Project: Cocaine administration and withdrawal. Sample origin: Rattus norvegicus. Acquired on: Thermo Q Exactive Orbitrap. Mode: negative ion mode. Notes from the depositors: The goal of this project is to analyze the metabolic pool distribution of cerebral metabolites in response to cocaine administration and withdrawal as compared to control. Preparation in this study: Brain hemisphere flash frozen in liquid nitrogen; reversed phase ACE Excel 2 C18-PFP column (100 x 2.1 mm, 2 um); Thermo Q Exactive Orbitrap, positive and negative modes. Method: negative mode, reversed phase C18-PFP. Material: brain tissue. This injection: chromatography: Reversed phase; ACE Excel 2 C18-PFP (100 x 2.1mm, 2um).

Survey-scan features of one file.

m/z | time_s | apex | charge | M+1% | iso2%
772.9 | 129 | 2.7e4 | - | - | -
737.3 | 129 | 2.1e4 | - | - | -
598.1 | 129 | 1.1e4 | 1 | 53 | -
587.4 | 129 | 1.1e4 | - | - | -
772.1 | 129 | 9.2e3 | - | - | -
241.2 | 129 | 9.2e3 | - | - | -
743.9 | 129 | 7.8e3 | 1 | 76 | -
833.2 | 129 | 6.1e3 | - | - | -
751.9 | 130 | 2.9e4 | 1 | 51 | 16
454.2 | 130 | 1.7e4 | 1 | 34 | -
396.3 | 130 | 1.5e4 | - | - | -
794.7 | 130 | 1.4e4 | - | - | -
394.1 | 130 | 1.1e4 | - | - | -
811.1 | 130 | 9.7e3 | 1 | 59 | -
739.4 | 130 | 5.8e3 | - | - | -
395.3 | 130 | 3.3e4 | - | - | -
795.9 | 130 | 2.7e4 | 1 | 53 | -
254.0 | 130 | 1.8e4 | - | - | -
392.0 | 130 | 1.7e4 | 1 | 22 | -
647.5 | 130 | 1.4e4 | - | - | -
315.2 | 130 | 1.1e4 | - | - | -
795.0 | 130 | 1.0e4 | - | - | -
879.0 | 130 | 7.5e3 | - | - | -
692.1 | 130 | 7.2e3 | - | - | -
922.6 | 130 | 7.0e3 | - | - | -
701.3 | 130 | 5.8e3 | - | - | -
275.1 | 131 | 2.3e4 | - | - | -
731.4 | 131 | 1.9e4 | - | - | -
603.8 | 131 | 1.8e4 | 1 | 40 | -
727.0 | 131 | 1.6e4 | - | - | -
253.1 | 131 | 1.6e4 | - | - | -
596.3 | 131 | 1.4e4 | - | - | -
335.2 | 131 | 1.2e4 | - | - | -
664.4 | 131 | 1.1e4 | 1 | 45 | -
306.2 | 131 | 1.0e4 | - | - | -
314.1 | 131 | 1.0e4 | - | - | -
670.3 | 131 | 9.4e3 | - | - | -
456.2 | 131 | 9.4e3 | - | - | -
880.3 | 131 | 8.5e3 | - | - | -
603.2 | 131 | 7.4e3 | - | - | -
855.4 | 131 | 6.2e3 | - | - | -
658.3 | 131 | 6.2e3 | - | - | -
592.2 | 131 | 6.1e3 | - | - | -
577.1 | 131 | 5.9e3 | - | - | -
687.3 | 131 | 5.8e3 | - | - | -
869.3 | 131 | 5.5e3 | - | - | -
643.4 | 131 | 2.6e4 | - | - | -
206.1 | 131 | 2.2e4 | - | - | -
625.8 | 131 | 2.1e4 | - | - | -
644.4 | 131 | 2.1e4 | - | - | -
732.2 | 131 | 1.7e4 | - | - | -
645.5 | 131 | 1.6e4 | - | - | -
438.2 | 131 | 1.4e4 | - | - | -
435.3 | 131 | 1.3e4 | 1 | 32 | -
231.2 | 131 | 1.3e4 | - | - | -
620.2 | 131 | 8.6e3 | - | - | -
538.3 | 131 | 8.5e3 | 1 | 46 | -
235.2 | 131 | 7.8e3 | - | - | -
671.3 | 131 | 7.7e3 | - | - | -
819.0 | 131 | 6.9e3 | - | - | -
666.0 | 131 | 6.7e3 | - | - | -
697.2 | 131 | 6.5e3 | - | - | -
858.3 | 131 | 6.0e3 | - | - | -
844.2 | 131 | 2.8e4 | - | - | -
434.3 | 131 | 2.5e4 | - | - | -
849.2 | 131 | 2.0e4 | 1 | 33 | -
640.3 | 131 | 1.7e4 | 1 | 33 | -
615.2 | 131 | 1.7e4 | - | - | -
568.2 | 131 | 1.6e4 | - | - | -
786.0 | 131 | 1.2e4 | - | - | -
864.4 | 131 | 1.2e4 | - | - | -
616.1 | 131 | 1.1e4 | - | - | -
250.1 | 131 | 1.1e4 | - | - | -
312.2 | 131 | 9.0e3 | - | - | -
384.0 | 131 | 8.2e3 | - | - | -
869.0 | 131 | 8.2e3 | - | - | -
450.3 | 131 | 7.7e3 | - | - | -
197.1 | 131 | 7.3e3 | - | - | -
433.3 | 131 | 7.2e3 | - | - | -
770.6 | 131 | 7.1e3 | - | - | -
621.2 | 131 | 6.8e3 | - | - | -
600.0 | 131 | 6.6e3 | - | - | -
902.7 | 131 | 5.8e3 | - | - | -
848.7 | 131 | 5.8e3 | - | - | -
267.1 | 131 | 5.7e3 | - | - | -
638.3 | 132 | 4.3e4 | 1 | 47 | -
340.2 | 132 | 2.7e4 | 1 | 29 | -
642.3 | 132 | 1.4e4 | - | - | -
631.9 | 132 | 1.3e4 | - | - | -
637.2 | 132 | 1.1e4 | - | - | -
349.3 | 132 | 1.0e4 | - | - | -
611.2 | 132 | 8.8e3 | - | - | -
881.1 | 132 | 8.6e3 | 1 | 49 | -
784.7 | 132 | 7.8e3 | - | - | -
610.3 | 132 | 7.6e3 | - | - | -
612.1 | 132 | 7.2e3 | - | - | -
667.0 | 132 | 6.8e3 | - | - | -
970.6 | 132 | 6.8e3 | - | - | -
475.2 | 132 | 6.8e3 | - | - | -
613.2 | 132 | 6.5e3 | - | - | -
866.4 | 132 | 6.1e3 | - | - | -
371.1 | 132 | 6.1e3 | - | - | -
279.3 | 132 | 6.1e3 | - | - | -
680.4 | 132 | 6.0e3 | - | - | -
848.0 | 132 | 5.9e3 | - | - | -
178.2 | 132 | 2.6e4 | 1 | 14 | -
301.0 | 132 | 2.5e4 | 1 | 28 | 23
339.3 | 132 | 1.6e4 | - | - | -
172.2 | 132 | 1.5e4 | - | - | -
350.3 | 132 | 1.2e4 | - | - | -
860.3 | 132 | 1.2e4 | 1 | 79 | -
926.3 | 132 | 1.1e4 | 1 | 70 | -
653.2 | 132 | 1.1e4 | - | - | -
504.5 | 132 | 1.1e4 | - | - | -
324.2 | 132 | 1.1e4 | - | - | -
316.2 | 132 | 9.5e3 | - | - | -
374.2 | 132 | 8.7e3 | 1 | 29 | -
473.3 | 132 | 8.7e3 | 1 | 38 | -
534.0 | 132 | 8.6e3 | - | - | -
732.9 | 132 | 8.5e3 | - | - | -
376.2 | 132 | 7.5e3 | - | - | -
529.3 | 132 | 7.4e3 | - | - | -
174.1 | 132 | 7.2e3 | - | - | -
162.1 | 132 | 7.0e3 | - | - | -
912.5 | 132 | 6.8e3 | - | - | -
173.1 | 132 | 6.8e3 | - | - | -
836.3 | 132 | 6.4e3 | - | - | -
875.4 | 132 | 6.1e3 | - | - | -
249.1 | 132 | 6.1e3 | - | - | -
600.2 | 132 | 6.1e3 | - | - | -
877.2 | 132 | 6.0e3 | - | - | -
808.0 | 132 | 6.0e3 | - | - | -
336.1 | 132 | 5.8e3 | - | - | -
535.1 | 132 | 5.7e3 | - | - | -
445.1 | 133 | 2.9e4 | 1 | 32 | -
458.2 | 133 | 2.6e4 | 1 | 24 | -
330.2 | 133 | 2.4e4 | 1 | 24 | -
444.2 | 133 | 1.4e4 | - | - | -
655.1 | 133 | 1.2e4 | 1 | 53 | -
673.2 | 133 | 1.1e4 | 1 | 63 | -
464.1 | 133 | 1.0e4 | - | - | -
463.3 | 133 | 9.3e3 | - | - | -
281.2 | 133 | 8.8e3 | - | - | -
948.1 | 133 | 7.6e3 | - | - | -
949.2 | 133 | 7.4e3 | - | - | -
505.2 | 133 | 6.4e3 | - | - | -
672.2 | 133 | 6.3e3 | - | - | -
325.1 | 133 | 6.3e3 | - | - | -
669.2 | 133 | 6.2e3 | - | - | -
958.1 | 133 | 5.9e3 | - | - | -
422.3 | 133 | 5.7e3 | - | - | -
260.1 | 133 | 2.9e4 | 1 | 25 | -
258.1 | 133 | 2.9e4 | 1 | 19 | -
420.1 | 133 | 2.6e4 | - | - | -
421.3 | 133 | 1.2e4 | - | - | -
328.2 | 133 | 8.2e3 | - | - | -
579.9 | 133 | 8.0e3 | 1 | 48 | -
891.7 | 133 | 6.4e3 | - | - | -
995.5 | 133 | 5.8e3 | - | - | -
486.2 | 133 | 5.6e3 | - | - | -
288.1 | 134 | 1.2e4 | - | - | -
276.1 | 134 | 1.2e4 | 1 | 29 | -
654.0 | 134 | 2.7e4 | - | - | -
297.1 | 134 | 2.7e4 | - | - | -
582.2 | 134 | 6.8e3 | - | - | -
735.1 | 134 | 9.9e3 | 1 | 49 | -
454.1 | 134 | 8.9e3 | - | - | -
392.1 | 134 | 6.8e3 | - | - | -
712.3 | 135 | 1.8e4 | - | - | -
378.2 | 135 | 1.2e4 | 1 | 25 | -
773.0 | 135 | 1.1e4 | 1 | 51 | 29
737.2 | 135 | 9.1e3 | 1 | 46 | -
396.2 | 135 | 8.8e3 | - | - | -
795.0 | 135 | 6.4e3 | - | - | -
573.9 | 135 | 6.3e3 | - | - | -
720.1 | 135 | 6.0e3 | - | - | -
833.3 | 135 | 5.9e3 | 1 | 54 | -
461.2 | 135 | 7.7e3 | 1 | 48 | -
584.1 | 135 | 7.0e3 | - | - | -
730.1 | 135 | 6.1e3 | - | - | -
373.1 | 136 | 1.6e4 | - | - | -
414.2 | 136 | 9.4e3 | - | - | -
782.7 | 136 | 7.2e3 | - | - | -
894.3 | 136 | 6.7e3 | - | - | -
367.0 | 136 | 1.2e4 | - | - | -
607.3 | 136 | 6.9e3 | - | - | -
282.1 | 137 | 2.1e4 | 1 | 29 | -
455.2 | 137 | 1.7e4 | 1 | 48 | -
608.1 | 137 | 1.1e4 | 1 | 38 | -
271.2 | 137 | 9.5e3 | - | - | -
352.2 | 137 | 6.9e3 | - | - | -
411.2 | 137 | 6.7e3 | - | - | -
332.9 | 137 | 5.6e3 | - | - | -
701.5 | 137 | 2.8e4 | 1 | 14 | -
172.1 | 137 | 2.4e4 | - | - | -
521.3 | 137 | 8.0e3 | 1 | 51 | -
645.9 | 137 | 6.8e3 | - | - | -
173.1 | 137 | 6.7e3 | - | - | -
423.2 | 138 | 4.1e4 | 1 | 22 | 18
784.1 | 138 | 2.4e4 | 1 | 29 | -
192.1 | 138 | 2.0e4 | - | - | -
444.0 | 138 | 7.4e3 | - | - | -
450.3 | 138 | 1.2e4 | - | - | -
806.4 | 139 | 1.2e4 | 1 | 81 | -
580.1 | 139 | 8.9e3 | - | - | -
269.1 | 139 | 8.3e3 | - | - | -
384.3 | 139 | 7.2e3 | - | - | -
932.0 | 139 | 7.1e3 | 1 | 58 | -
388.9 | 139 | 3.4e4 | 1 | 30 | -
397.3 | 139 | 1.0e4 | - | - | -
816.3 | 139 | 8.6e3 | - | - | -
815.3 | 139 | 7.5e3 | - | - | -
278.0 | 139 | 5.5e3 | - | - | -
416.1 | 140 | 1.1e4 | - | - | -
417.3 | 140 | 7.8e3 | - | - | -
149.0 | 140 | 7.4e3 | - | - | -
299.1 | 140 | 9.7e3 | 1 | 33 | -
244.1 | 141 | 1.2e4 | 1 | 21 | -
253.2 | 141 | 7.1e3 | - | - | -
398.1 | 141 | 7.0e3 | - | - | -
376.1 | 141 | 6.8e3 | - | - | -
616.9 | 141 | 6.4e3 | 1 | 57 | -
258.1 | 141 | 2.7e4 | 1 | 20 | -
358.1 | 141 | 1.1e4 | - | - | -
233.2 | 141 | 1.0e4 | - | - | -
388.0 | 141 | 7.9e3 | - | - | -
346.0 | 141 | 6.9e3 | - | - | -
393.2 | 142 | 6.4e3 | - | - | -
373.1 | 142 | 1.6e4 | - | - | -
326.1 | 143 | 3.6e4 | 1 | 25 | -
248.0 | 143 | 2.0e4 | - | - | -
971.4 | 143 | 6.1e3 | 1 | 97 | -
389.1 | 143 | 4.0e4 | 1 | 18 | 12
801.5 | 143 | 1.5e4 | - | - | -
330.2 | 143 | 1.0e4 | - | - | -
308.1 | 143 | 7.5e3 | - | - | -
272.1 | 143 | 7.4e3 | - | - | -
802.2 | 143 | 6.2e3 | - | - | -
204.0 | 143 | 6.2e3 | - | - | -
493.3 | 143 | 5.7e3 | - | - | -
325.2 | 144 | 1.2e4 | - | - | -
484.0 | 144 | 9.9e3 | - | - | -
492.2 | 144 | 9.4e3 | - | - | -
506.3 | 144 | 6.0e3 | 1 | 50 | -
310.1 | 144 | 6.0e3 | - | - | -
466.1 | 144 | 1.3e4 | 1 | 33 | -
383.2 | 144 | 1.2e4 | 1 | 21 | -
222.0 | 144 | 9.4e3 | - | - | -
465.1 | 144 | 6.2e3 | - | - | -
178.1 | 144 | 6.0e3 | - | - | -
354.1 | 145 | 1.3e4 | 1 | 35 | -
458.2 | 145 | 1.0e4 | 1 | 33 | -
740.1 | 145 | 5.8e3 | - | - | -
852.3 | 145 | 1.1e4 | 1 | 44 | -
851.1 | 145 | 1.1e4 | - | - | -
728.9 | 145 | 9.2e3 | 1 | 36 | -
572.3 | 145 | 6.0e3 | - | - | -
413.2 | 145 | 5.9e3 | - | - | -
463.2 | 146 | 7.1e3 | 1 | 47 | -
322.1 | 146 | 3.5e4 | 1 | 19 | -
260.1 | 146 | 2.6e4 | - | - | -
370.2 | 146 | 2.4e4 | 1 | 26 | -
795.3 | 146 | 7.6e3 | 1 | 67 | -
631.1 | 146 | 6.3e3 | 1 | 51 | -
792.5 | 146 | 5.8e3 | - | - | -
314.2 | 147 | 1.1e4 | - | - | -
580.2 | 147 | 1.0e4 | 1 | 52 | -
373.1 | 147 | 8.8e3 | - | - | -
919.4 | 147 | 7.6e3 | 1 | 76 | -
288.1 | 147 | 6.4e3 | - | - | -
192.1 | 148 | 2.8e4 | 1 | 20 | -
449.0 | 148 | 6.8e3 | 1 | 36 | -
456.1 | 148 | 6.2e3 | - | - | -
275.2 | 148 | 1.8e4 | - | - | -
446.1 | 149 | 1.5e4 | - | - | -
457.1 | 149 | 7.7e3 | - | - | -
549.2 | 149 | 5.7e3 | - | - | -
578.3 | 149 | 5.6e3 | - | - | -
222.1 | 149 | 1.4e4 | - | - | -
227.2 | 149 | 1.1e4 | - | - | -
284.2 | 149 | 5.7e3 | - | - | -
417.3 | 150 | 8.4e3 | - | - | -
206.1 | 150 | 8.2e3 | - | - | -
297.1 | 150 | 7.9e3 | 1 | 21 | -
203.1 | 150 | 1.3e4 | 1 | 25 | -
351.2 | 150 | 7.3e3 | - | - | -
657.1 | 150 | 5.8e3 | 1 | 63 | -
884.7 | 151 | 1.5e4 | 1 | 34 | -
380.1 | 151 | 1.0e4 | 1 | 21 | -
450.2 | 151 | 1.1e4 | 1 | 29 | -
912.4 | 151 | 8.3e3 | - | - | -
864.1 | 151 | 6.2e3 | 1 | 60 | -
245.2 | 152 | 1.7e4 | 1 | 18 | -
822.8 | 152 | 1.5e4 | - | - | -
954.3 | 152 | 1.3e4 | 1 | 54 | -
405.0 | 152 | 9.6e3 | - | - | -
965.4 | 152 | 8.7e3 | - | - | -
345.2 | 152 | 6.0e3 | - | - | -
976.9 | 152 | 5.5e3 | - | - | -
221.0 | 153 | 2.5e4 | - | - | -
126.2 | 153 | 1.7e4 | - | - | -
661.6 | 153 | 8.1e3 | - | - | -
549.2 | 153 | 6.5e3 | - | - | -
462.2 | 154 | 7.6e3 | - | - | -
214.1 | 154 | 7.5e3 | - | - | -
144.1 | 154 | 2.5e4 | - | - | -
427.3 | 154 | 9.9e3 | 1 | 36 | -
990.3 | 154 | 5.7e3 | - | - | -
576.2 | 155 | 1.3e4 | - | - | -
389.2 | 155 | 1.2e4 | - | - | -
265.1 | 155 | 8.1e3 | - | - | -
729.1 | 155 | 6.2e3 | 1 | 75 | -
302.1 | 156 | 1.3e4 | - | - | -
215.1 | 156 | 1.1e4 | - | - | -
373.2 | 156 | 8.8e3 | - | - | -
259.1 | 156 | 7.0e3 | - | - | -
478.2 | 156 | 6.9e3 | - | - | -
372.2 | 156 | 6.5e3 | - | - | -
454.0 | 157 | 8.2e3 | - | - | -
436.2 | 157 | 1.9e4 | 1 | 26 | -
829.0 | 157 | 1.5e4 | 1 | 56 | 29
851.2 | 157 | 1.2e4 | 1 | 52 | -
592.3 | 157 | 6.5e3 | - | - | -
512.1 | 157 | 5.7e3 | - | - | -
858.1 | 158 | 1.8e4 | 1 | 42 | -
271.2 | 158 | 1.5e4 | - | - | -
751.0 | 158 | 2.3e4 | 1 | 26 | -
214.1 | 158 | 7.7e3 | - | - | -
453.4 | 158 | 6.7e3 | - | - | -
828.3 | 158 | 6.5e3 | - | - | -
774.8 | 158 | 5.6e3 | - | - | -
500.3 | 158 | 5.6e3 | - | - | -
194.1 | 158 | 2.0e4 | 1 | 16 | -
411.2 | 158 | 1.3e4 | 1 | 21 | -
428.9 | 158 | 6.8e3 | - | - | -
796.3 | 158 | 6.1e3 | - | - | -
275.2 | 159 | 2.3e4 | 1 | 27 | -
755.0 | 159 | 1.9e4 | 1 | 23 | -
288.1 | 159 | 1.2e4 | 1 | 30 | -
813.4 | 159 | 7.3e3 | - | - | -
804.0 | 159 | 6.8e3 | - | - | -
610.3 | 159 | 6.1e3 | 1 | 52 | -
766.2 | 159 | 5.5e3 | - | - | -
123.0 | 159 | 7.2e3 | - | - | -
501.2 | 159 | 5.9e3 | - | - | -
609.2 | 160 | 6.6e3 | - | - | -
819.4 | 160 | 1.2e4 | 1 | 43 | -
254.2 | 160 | 7.7e3 | - | - | -
417.3 | 160 | 6.7e3 | - | - | -
842.4 | 160 | 5.9e3 | - | - | -
424.1 | 161 | 3.5e4 | 1 | 27 | 10
387.1 | 161 | 6.8e3 | - | - | -
423.1 | 161 | 1.3e4 | - | - | -
562.2 | 162 | 1.0e4 | 1 | 33 | -
923.1 | 162 | 8.2e3 | 1 | 56 | -
945.2 | 162 | 6.9e3 | - | - | -
944.1 | 162 | 5.9e3 | - | - | -
271.2 | 162 | 1.6e4 | 1 | 26 | 17
761.4 | 162 | 5.8e3 | - | - | -
965.2 | 162 | 5.6e3 | - | - | -
951.2 | 163 | 1.1e4 | 1 | 83 | -
916.4 | 163 | 1.1e4 | - | - | -
286.2 | 163 | 1.0e4 | - | - | -
222.7 | 163 | 1.3e4 | - | - | -
471.3 | 163 | 1.1e4 | 1 | 29 | -
917.3 | 163 | 1.0e4 | - | - | -
571.3 | 163 | 8.4e3 | 1 | 47 | -
373.2 | 163 | 8.3e3 | 1 | 35 | -
468.1 | 163 | 6.2e3 | - | - | -
928.0 | 163 | 5.8e3 | 1 | 61 | -
522.2 | 163 | 5.8e3 | - | - | -
996.9 | 164 | 6.5e3 | - | - | -
801.9 | 164 | 1.4e4 | - | - | -
861.3 | 164 | 7.8e3 | - | - | -
439.4 | 164 | 6.2e3 | - | - | -
511.9 | 164 | 5.7e3 | - | - | -
828.8 | 164 | 3.5e4 | 1 | 42 | -
436.2 | 164 | 2.6e4 | 1 | 23 | 19
837.1 | 164 | 2.5e4 | 1 | 62 | -
355.2 | 164 | 9.5e3 | - | - | -
800.3 | 164 | 9.1e3 | - | - | -
206.5 | 164 | 8.6e3 | - | - | -
860.4 | 164 | 8.1e3 | - | - | -
852.2 | 164 | 6.6e3 | 1 | 67 | -
859.3 | 164 | 6.5e3 | - | - | -
814.2 | 164 | 5.9e3 | - | - | -
601.7 | 165 | 1.1e4 | - | - | -
345.1 | 165 | 8.6e3 | 1 | 26 | -
335.2 | 165 | 7.0e3 | - | - | -
304.1 | 165 | 6.7e3 | - | - | -
875.1 | 165 | 5.9e3 | 1 | 56 | -
996.7 | 165 | 5.5e3 | - | - | -
780.7 | 165 | 2.3e4 | 1 | 40 | -
242.2 | 165 | 1.2e4 | 1 | 28 | -
587.8 | 165 | 7.4e3 | - | - | -
655.5 | 165 | 6.3e3 | - | - | -
378.2 | 166 | 2.0e4 | 1 | 30 | -
520.2 | 166 | 1.0e4 | - | - | -
422.2 | 166 | 4.2e4 | - | - | -
823.2 | 166 | 2.1e4 | 1 | 78 | -
